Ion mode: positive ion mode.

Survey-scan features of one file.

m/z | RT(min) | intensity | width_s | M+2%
618.557 | 14.75 | 1.9e1 | 5 | -
594.549 | 14.76 | 2.7e1 | 4 | -
743.371 | 14.76 | 6.2e1 | 5 | -
315.266 | 14.76 | 3.2e1 | 9 | -
811.275 | 14.76 | 1.5e1 | 4 | -
743.385 | 14.77 | 5.4e1 | 7 | -
354.320 | 14.77 | 3.0e1 | 6 | -
115.969 | 14.77 | 2.3e1 | 5 | -
674.391 | 14.78 | 2.5e1 | 8 | -
620.569 | 14.78 | 2.3e1 | 6 | -
304.963 | 14.79 | 4.9e1 | 8 | -
727.419 | 14.79 | 4.6e1 | 7 | -
186.980 | 14.79 | 3.8e1 | 8 | -
113.018 | 14.79 | 3.5e1 | 16 | -
969.481 | 14.80 | 8.4e1 | 25 | -
291.605 | 14.80 | 3.8e1 | 18 | -
529.209 | 14.80 | 3.6e1 | 3 | -
540.161 | 14.80 | 3.1e1 | 5 | -
545.169 | 14.80 | 1.8e1 | 6 | -
873.434 | 14.81 | 8.3e1 | 5 | -
513.207 | 14.81 | 2.4e1 | 3 | -
1027.392 | 14.81 | 2.2e1 | 11 | -
600.365 | 14.81 | 1.8e1 | 3 | -
431.202 | 14.81 | 1.5e1 | 4 | -
641.078 | 14.82 | 3.3e1 | 13 | -
991.469 | 14.82 | 5.5e1 | 5 | -
243.879 | 14.82 | 5.4e1 | 7 | -
610.574 | 14.82 | 2.3e1 | 5 | -
660.596 | 14.82 | 1.5e1 | 5 | -
538.158 | 14.83 | 3.0e1 | 20 | -
682.112 | 14.83 | 2.4e1 | 6 | -
513.201 | 14.83 | 2.1e1 | 4 | -
594.532 | 14.84 | 2.9e1 | 5 | -
642.099 | 14.84 | 1.6e1 | 7 | -
687.095 | 14.85 | 3.6e1 | 5 | -
564.515 | 14.85 | 3.1e1 | 5 | -
650.610 | 14.85 | 2.4e1 | 6 | -
283.274 | 14.86 | 7.3e1 | 5 | -
550.483 | 14.86 | 2.4e1 | 4 | -
532.438 | 14.86 | 2.2e1 | 6 | -
1026.408 | 14.86 | 2.1e1 | 13 | -
495.441 | 14.86 | 1.5e1 | 4 | -
450.241 | 14.87 | 4.2e1 | 16 | -
536.487 | 14.87 | 2.6e1 | 6 | -
580.530 | 14.87 | 2.5e1 | 6 | -
506.442 | 14.87 | 2.4e1 | 7 | -
600.374 | 14.87 | 3.7e1 | 6 | -
510.465 | 14.87 | 3.1e1 | 8 | -
546.473 | 14.87 | 3.0e1 | 5 | -
604.537 | 14.87 | 2.9e1 | 5 | -
633.371 | 14.87 | 2.8e1 | 3 | -
620.548 | 14.87 | 2.5e1 | 4 | -
560.489 | 14.87 | 1.9e1 | 9 | -
245.876 | 14.88 | 3.5e1 | 5 | -
562.493 | 14.88 | 3.2e1 | 11 | -
608.564 | 14.88 | 3.1e1 | 7 | -
284.903 | 14.88 | 2.7e1 | 6 | -
265.248 | 14.88 | 1.6e1 | 4 | -
641.093 | 14.89 | 3.7e1 | 11 | -
524.476 | 14.89 | 2.5e1 | 6 | -
584.171 | 14.89 | 2.0e1 | 7 | -
580.174 | 14.90 | 3.1e1 | 3 | -
568.522 | 14.90 | 2.5e1 | 5 | -
610.573 | 14.90 | 2.1e1 | 4 | -
643.075 | 14.90 | 2.1e1 | 11 | -
315.265 | 14.91 | 3.2e1 | 6 | -
506.238 | 14.91 | 1.5e1 | 6 | -
513.209 | 14.92 | 2.6e1 | 4 | -
506.432 | 14.92 | 2.5e1 | 5 | -
648.584 | 14.92 | 2.4e1 | 4 | -
713.155 | 14.92 | 2.3e1 | 13 | -
652.623 | 14.92 | 1.5e1 | 3 | -
1025.397 | 14.93 | 4.2e1 | 7 | -
538.487 | 14.93 | 3.0e1 | 6 | -
634.587 | 14.93 | 2.0e1 | 2 | -
466.230 | 14.93 | 1.8e1 | 5 | -
100.960 | 14.93 | 1.6e1 | 4 | -
304.960 | 14.93 | 4.8e1 | 11 | -
465.240 | 14.93 | 4.5e1 | 3 | -
145.955 | 14.93 | 3.5e1 | 14 | -
534.470 | 14.93 | 2.9e1 | 7 | -
498.470 | 14.93 | 2.0e1 | 3 | -
970.481 | 14.94 | 3.6e1 | 9 | -
552.509 | 14.94 | 3.5e1 | 3 | -
566.522 | 14.94 | 3.0e1 | 9 | -
145.958 | 14.95 | 3.9e1 | 9 | -
580.536 | 14.95 | 2.8e1 | 4 | -
582.546 | 14.95 | 2.5e1 | 4 | -
138.980 | 14.95 | 2.1e1 | 10 | -
523.473 | 14.95 | 1.7e1 | 4 | -
534.460 | 14.96 | 3.0e1 | 6 | -
608.569 | 14.96 | 2.3e1 | 5 | -
593.532 | 14.96 | 2.1e1 | 6 | -
588.512 | 14.96 | 2.0e1 | 6 | -
524.475 | 14.97 | 3.6e1 | 4 | -
992.482 | 14.97 | 3.4e1 | 5 | -
687.084 | 14.97 | 2.9e1 | 6 | -
620.562 | 14.97 | 2.7e1 | 6 | -
494.445 | 14.97 | 2.3e1 | 5 | -
480.424 | 14.97 | 2.1e1 | 4 | -
355.324 | 14.97 | 1.8e1 | 8 | -
595.554 | 14.97 | 1.7e1 | 6 | -
496.457 | 14.98 | 3.2e1 | 10 | -
244.875 | 14.98 | 2.2e1 | 4 | -
843.355 | 14.98 | 2.2e1 | 4 | -
263.229 | 14.98 | 7.3e1 | 6 | -
991.456 | 14.98 | 7.1e1 | 15 | -
336.309 | 14.98 | 4.1e1 | 5 | -
634.576 | 14.98 | 3.4e1 | 6 | -
560.473 | 14.98 | 2.8e1 | 3 | -
1013.453 | 14.98 | 2.4e1 | 4 | -
646.590 | 14.98 | 2.3e1 | 5 | -
270.066 | 14.98 | 2.3e1 | 3 | -
658.570 | 14.98 | 2.0e1 | 7 | -
664.605 | 14.98 | 2.0e1 | 7 | -
494.790 | 14.98 | 1.6e1 | 6 | -
829.428 | 14.99 | 8.0e1 | 6 | -
508.450 | 14.99 | 4.2e1 | 11 | -
606.551 | 14.99 | 3.8e1 | 4 | -
824.457 | 14.99 | 1.7e1 | 4 | -
354.322 | 15.00 | 6.0e1 | 6 | -
509.238 | 15.00 | 4.2e1 | 6 | -
554.518 | 15.00 | 3.5e1 | 3 | -
642.426 | 15.00 | 2.7e1 | 3 | -
682.094 | 15.00 | 2.5e1 | 4 | -
650.601 | 15.00 | 2.2e1 | 5 | -
689.095 | 15.00 | 2.0e1 | 5 | -
542.170 | 15.01 | 7.2e1 | 31 | -
529.215 | 15.01 | 6.6e1 | 38 | -
533.391 | 15.01 | 6.0e1 | 5 | -
548.488 | 15.01 | 4.1e1 | 11 | -
554.401 | 15.01 | 3.4e1 | 2 | -
730.447 | 15.01 | 2.9e1 | 4 | -
510.473 | 15.01 | 2.9e1 | 9 | -
511.471 | 15.01 | 1.8e1 | 4 | -
647.371 | 15.01 | 1.6e1 | 6 | -
243.875 | 15.02 | 8.3e1 | 5 | -
539.167 | 15.02 | 5.0e1 | 14 | -
599.368 | 15.02 | 4.2e1 | 5 | -
592.537 | 15.02 | 3.7e1 | 8 | -
576.499 | 15.02 | 3.0e1 | 4 | -
564.512 | 15.02 | 3.0e1 | 5 | -
713.428 | 15.03 | 4.4e1 | 5 | -
992.456 | 15.03 | 4.1e1 | 4 | -
110.022 | 15.03 | 3.0e1 | 24 | -
454.391 | 15.03 | 2.0e1 | 8 | -
567.525 | 15.03 | 1.8e1 | 2 | -
538.497 | 15.04 | 4.3e1 | 8 | -
582.549 | 15.04 | 2.9e1 | 2 | -
117.962 | 15.04 | 2.3e1 | 6 | -
616.524 | 15.04 | 2.3e1 | 5 | -
633.577 | 15.04 | 1.8e1 | 4 | -
639.096 | 15.04 | 1.6e1 | 6 | -
566.516 | 15.05 | 3.6e1 | 6 | -
337.267 | 15.05 | 3.4e1 | 13 | -
544.170 | 15.05 | 3.0e1 | 3 | -
538.175 | 15.05 | 2.3e1 | 8 | -
498.473 | 15.05 | 2.3e1 | 5 | -
624.605 | 15.05 | 2.2e1 | 5 | -
586.477 | 15.05 | 2.2e1 | 6 | -
569.563 | 15.05 | 1.9e1 | 6 | -
686.105 | 15.05 | 1.5e1 | 6 | -
580.172 | 15.06 | 4.5e1 | 21 | -
604.535 | 15.06 | 3.9e1 | 7 | -
643.202 | 15.06 | 3.3e1 | 5 | -
632.554 | 15.06 | 3.0e1 | 6 | -
525.495 | 15.06 | 2.0e1 | 5 | -
605.520 | 15.06 | 1.8e1 | 6 | -
521.457 | 15.06 | 1.6e1 | 6 | -
145.955 | 15.07 | 5.2e1 | 8 | -
730.461 | 15.07 | 4.1e1 | 3 | -
580.162 | 15.07 | 3.6e1 | 4 | -
603.369 | 15.07 | 3.3e1 | 3 | -
641.085 | 15.07 | 3.2e1 | 7 | -
731.454 | 15.07 | 2.3e1 | 5 | -
385.176 | 15.07 | 1.8e1 | 6 | -
524.467 | 15.08 | 3.7e1 | 4 | -
588.512 | 15.08 | 2.4e1 | 5 | -
256.901 | 15.08 | 2.3e1 | 4 | -
614.528 | 15.08 | 2.3e1 | 8 | -
595.553 | 15.08 | 2.0e1 | 4 | -
589.505 | 15.08 | 1.8e1 | 5 | -
676.603 | 15.08 | 1.8e1 | 3 | -
689.082 | 15.08 | 1.7e1 | 3 | -
167.988 | 15.08 | 1.7e1 | 7 | -
338.322 | 15.08 | 1.5e1 | 3 | -
830.426 | 15.08 | 1.5e1 | 5 | -
182.963 | 15.09 | 6.2e1 | 17 | -
101.512 | 15.09 | 4.2e1 | 33 | -
552.503 | 15.09 | 4.1e1 | 5 | -
562.493 | 15.09 | 3.8e1 | 7 | -
510.467 | 15.09 | 3.8e1 | 4 | -
308.282 | 15.09 | 7.5e1 | 5 | -
496.441 | 15.09 | 3.2e1 | 7 | -
682.096 | 15.09 | 2.7e1 | 4 | -
506.433 | 15.09 | 2.7e1 | 8 | -
531.233 | 15.09 | 2.5e1 | 4 | -
601.409 | 15.09 | 1.6e1 | 3 | -
165.989 | 15.10 | 5.1e1 | 3 | -
508.443 | 15.10 | 4.7e1 | 4 | -
